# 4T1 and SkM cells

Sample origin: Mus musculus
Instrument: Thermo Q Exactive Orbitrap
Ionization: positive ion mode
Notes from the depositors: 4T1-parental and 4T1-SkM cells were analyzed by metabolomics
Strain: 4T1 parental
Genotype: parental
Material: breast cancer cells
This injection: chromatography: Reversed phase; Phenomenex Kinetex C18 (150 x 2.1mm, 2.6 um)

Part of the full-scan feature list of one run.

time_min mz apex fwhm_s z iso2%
2.19 180.081 4.9e3 2 - -
2.19 212.201 2.6e3 4 - -
2.19 237.053 1.9e3 7 - -
2.19 378.900 1.6e3 5 - -
2.19 283.226 1.6e3 6 - -
2.19 309.205 1.6e3 6 - -
2.19 190.902 1.5e3 6 - -
2.19 366.373 1.4e3 3 - -
2.20 244.227 1.4e5 2 1 -
2.20 174.128 5.1e3 3 - -
2.20 344.299 3.1e3 9 - -
2.20 214.150 1.9e3 7 - -
2.20 113.017 1.6e3 4 - -
2.20 199.169 1.5e3 5 - -
2.20 105.954 1.3e3 6 - -
2.21 500.277 1.3e4 4 1 -
2.21 283.021 1.1e4 2 - -
2.21 230.248 1.4e3 4 - -
2.22 255.232 1.0e4 3 - -
2.22 143.060 2.0e3 6 - -
2.22 211.169 2.0e3 3 - -
2.22 231.928 1.8e3 10 - -
2.22 272.222 5.9e4 2 1 -
2.22 197.154 4.0e3 3 - -
2.22 141.139 1.4e3 12 - -
2.23 271.227 6.3e3 2 - -
2.23 123.049 1.9e3 10 - -
2.24 332.279 8.1e4 2 - -
2.24 376.306 3.4e4 2 1 -
2.24 354.261 1.7e4 3 - -
2.24 209.154 1.7e4 2 - -
2.24 208.039 2.5e3 6 - -
2.24 321.315 2.1e3 2 - -
2.25 267.172 6.2e4 2 - -
2.25 249.185 9.9e3 2 - -
2.25 312.326 6.8e3 3 - -
2.25 235.169 6.2e3 3 - -
2.25 226.216 3.5e3 7 - -
2.25 259.151 2.7e3 4 - -
2.25 321.146 1.9e3 10 - -
